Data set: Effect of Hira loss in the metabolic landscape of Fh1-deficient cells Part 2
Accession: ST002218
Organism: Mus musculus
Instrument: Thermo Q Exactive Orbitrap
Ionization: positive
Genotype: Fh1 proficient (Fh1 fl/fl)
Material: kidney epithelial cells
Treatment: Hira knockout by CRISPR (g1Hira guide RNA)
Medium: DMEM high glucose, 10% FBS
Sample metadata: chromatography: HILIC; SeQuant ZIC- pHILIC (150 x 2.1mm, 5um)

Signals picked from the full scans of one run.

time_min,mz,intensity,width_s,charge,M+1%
0.47,171.113,6.6e6,18,-,-
0.86,171.113,6.4e6,14,-,-
1.00,171.113,6.3e6,6,-,-
1.09,104.071,2.6e6,6,-,-
1.15,790.560,4.3e6,7,1,64
1.15,814.560,2.0e6,7,1,46
1.15,838.559,1.6e6,6,1,46
1.15,836.544,1.5e6,7,1,54
1.17,762.529,3.5e6,9,1,49
1.17,788.543,2.8e6,7,1,36
1.17,81.393,1.5e6,5,-,-
1.17,878.574,1.3e6,7,1,56
1.19,832.585,3.9e6,13,1,60
1.19,752.558,3.7e6,16,-,-
1.19,726.543,2.6e6,15,-,-
1.19,674.463,2.6e6,11,1,43
1.19,776.556,1.4e6,14,1,53
1.19,778.573,1.3e6,15,1,60
1.19,760.511,1.3e6,14,1,53
1.21,808.584,1.8e7,14,1,47
1.21,794.603,9.6e6,15,1,45
1.21,834.600,7.0e6,15,1,49
1.21,814.630,6.9e6,15,1,40
1.21,780.553,6.6e6,15,1,49
1.21,768.553,5.1e6,15,1,60
1.21,766.573,4.8e6,13,1,51
1.21,770.567,3.6e6,16,1,45
1.21,774.635,3.4e6,16,-,-
1.21,766.536,2.7e6,13,1,52
1.21,798.597,2.3e6,13,1,46
1.21,742.537,2.1e6,16,1,43
1.21,680.480,1.4e6,9,1,35
1.21,697.453,1.4e6,7,2,48
1.21,804.553,1.4e6,14,1,57
1.21,774.545,1.3e6,14,1,68
1.21,792.553,1.3e6,12,1,38
1.23,760.584,1.7e8,16,1,47
1.23,758.569,1.1e8,15,1,47
1.23,786.600,8.8e7,15,1,48
1.23,784.584,3.7e7,15,1,47
1.23,746.605,3.4e7,16,1,47
1.23,718.574,2.5e7,16,1,44
1.23,782.569,2.3e7,15,1,51
1.23,810.600,2.1e7,14,1,51
1.23,756.554,1.9e7,16,1,50
1.23,744.590,1.7e7,16,1,50
1.23,812.615,1.4e7,16,1,50
1.23,770.604,1.3e7,15,1,47
1.23,746.569,1.1e7,16,1,44
1.23,768.589,1.1e7,15,1,50
1.23,806.569,8.9e6,15,1,51
1.23,744.553,6.5e6,15,1,46
1.23,796.619,6.4e6,15,1,53
1.23,792.586,6.3e6,13,1,49
1.23,772.583,6.2e6,15,1,50
1.23,742.574,5.4e6,16,1,49
1.23,750.542,5.3e6,12,1,49
1.23,84.509,4.7e6,14,-,-
1.23,836.615,4.6e6,14,1,45
1.23,774.599,4.1e6,16,1,47
1.23,724.528,4.1e6,14,1,45
1.23,748.527,3.6e6,14,1,56
1.23,798.635,2.9e6,16,1,53
1.23,84.508,2.9e6,16,-,-
1.23,84.285,2.9e6,15,-,-
1.23,702.508,2.4e6,16,-,-
1.23,87.400,2.1e6,14,-,-
1.23,754.573,2.0e6,17,1,45
1.23,838.630,1.9e6,15,1,59
1.23,84.283,1.9e6,15,-,-
1.23,820.618,1.8e6,12,1,47
1.23,740.522,1.8e6,14,1,40
1.23,84.620,1.7e6,16,-,-
1.23,728.557,1.7e6,16,1,43
1.23,796.583,1.6e6,15,1,52
1.23,764.522,1.6e6,11,1,40
1.23,184.073,1.5e6,20,-,-
1.23,700.573,1.5e6,14,-,-
1.23,81.506,1.4e6,16,-,-
1.23,800.614,1.4e6,13,1,57
1.23,536.166,1.3e6,13,1,57
1.23,813.679,1.3e6,18,-,-
1.23,87.398,1.3e6,15,-,-
1.23,84.396,1.2e6,16,-,-
1.26,732.554,1.5e8,16,1,43
1.26,730.538,4.0e7,16,1,46
1.26,704.523,2.1e7,18,1,43
1.26,706.538,1.9e7,16,1,40
1.26,772.620,8.0e6,15,1,53
1.26,716.559,6.2e6,16,1,47
1.26,718.538,5.6e6,16,1,42
1.26,81.394,4.5e6,14,-,-
1.26,728.522,3.4e6,16,1,37
1.26,754.537,3.2e6,16,1,60
1.26,81.393,2.8e6,16,-,-
1.26,678.506,2.7e6,18,1,43
1.26,690.543,2.6e6,18,1,39
1.26,818.601,2.3e6,13,1,48
1.26,720.551,2.2e6,18,1,40
1.26,716.522,2.2e6,19,1,45
1.26,753.561,1.7e6,15,-,-
1.26,822.635,1.3e6,14,1,43
1.26,740.558,1.2e6,15,1,42
1.28,391.284,8.4e7,15,1,28
1.28,703.575,2.2e7,18,1,42
1.28,149.023,1.1e7,18,1,11
1.28,190.050,2.2e6,15,-,-
1.28,775.639,1.5e6,16,1,33
1.28,727.546,1.2e6,16,-,-
1.30,701.558,4.9e6,18,1,39
1.30,692.558,2.6e6,16,1,45
1.30,502.316,1.6e6,18,-,-
1.30,628.383,1.3e6,14,-,-
1.30,436.400,1.2e6,16,-,-
1.32,675.543,1.4e6,18,1,39
1.32,409.372,1.4e6,16,-,-
1.34,606.370,1.5e6,15,2,64
1.34,672.409,1.4e6,10,2,49
1.34,584.356,1.4e6,16,2,57
1.36,279.159,4.0e6,15,1,22
1.36,391.341,2.8e6,18,1,26
1.36,434.384,2.4e6,15,1,26
1.36,293.196,1.5e6,10,-,-
1.38,414.285,4.3e7,15,1,24
1.38,397.258,1.3e7,15,1,28
1.38,323.185,1.6e6,14,1,21
1.40,341.196,1.5e7,14,1,20
1.40,408.368,5.1e6,18,-,-
1.40,267.123,4.1e6,15,1,18
1.40,259.169,1.2e6,14,-,-
1.42,285.133,5.3e6,15,1,13
1.42,163.075,4.2e6,10,1,12
1.42,524.372,3.2e6,14,1,30
1.42,239.128,3.0e6,10,1,19
1.42,235.154,2.7e6,9,-,-
1.42,101.060,2.1e6,10,-,-
1.42,309.227,1.9e6,10,1,15
1.42,648.380,1.7e6,11,1,37
1.42,431.095,1.1e6,13,1,35
1.44,522.355,5.2e6,13,1,29
1.44,207.159,4.5e6,10,1,12
1.44,376.175,2.6e6,10,1,20
1.44,604.354,2.1e6,10,1,27
1.44,358.222,2.0e6,13,1,22
1.44,692.406,1.3e6,13,1,33
1.46,251.185,1.7e7,8,1,13
1.46,494.324,3.5e6,11,1,30
1.46,560.328,2.0e6,10,1,31
1.46,192.138,1.9e6,9,-,-
1.46,516.302,1.8e6,9,1,25
1.46,476.307,1.2e6,11,1,26
1.49,496.340,7.7e6,13,1,28
1.49,472.275,1.6e6,9,1,24
1.49,315.174,1.4e6,19,-,-
1.51,388.254,1.9e6,8,1,16
1.51,191.128,1.6e6,6,-,-
1.51,432.280,1.6e6,10,1,16
1.53,193.143,1.4e7,5,1,12
1.53,210.170,2.8e6,5,-,-
1.53,344.228,2.7e6,6,-,-
1.53,179.128,1.9e6,6,-,-
1.53,343.295,1.9e6,6,-,-
1.53,117.091,1.5e6,6,-,-
1.53,428.249,1.2e6,6,-,-
1.53,223.154,1.2e6,5,-,-
1.55,190.090,7.4e6,5,-,-
1.55,239.139,6.4e6,6,1,13
1.55,239.149,5.5e6,4,-,-
1.55,300.201,5.3e6,5,-,-
1.55,283.175,2.1e6,5,-,-
1.55,256.175,1.9e6,5,-,-
1.55,165.112,1.9e6,4,-,-
1.55,209.138,1.5e6,5,-,-
1.57,176.074,2.1e7,5,-,-
1.57,195.123,7.0e6,5,-,-
1.57,144.065,6.3e6,6,1,8
1.57,229.155,1.6e6,4,-,-
1.59,171.113,1.9e7,6,1,9
1.59,185.097,1.7e7,8,1,9
1.59,110.065,1.2e7,8,1,7
1.59,123.096,3.0e6,8,1,9
1.63,190.107,6.1e6,21,1,9
1.63,151.096,1.8e6,14,-,-
1.65,369.351,6.0e6,16,1,31
1.67,220.118,2.8e7,10,1,10
1.67,146.027,7.6e6,10,1,6
1.67,104.071,6.6e6,29,1,5
1.67,273.091,2.3e6,19,1,20
1.67,194.117,1.2e6,26,-,-
1.70,232.154,1.0e7,10,1,11
1.70,242.100,1.5e6,10,1,10
1.70,300.289,1.4e6,24,1,25
1.72,298.097,9.4e6,13,1,11
1.74,198.087,1.4e6,11,1,7
1.76,214.091,4.6e6,30,1,7
1.76,134.081,4.2e6,13,1,7
1.76,102.128,1.5e6,141,1,8
1.80,194.085,6.8e6,30,1,8
1.86,212.095,1.0e8,30,1,8
1.86,234.077,4.9e6,36,1,8
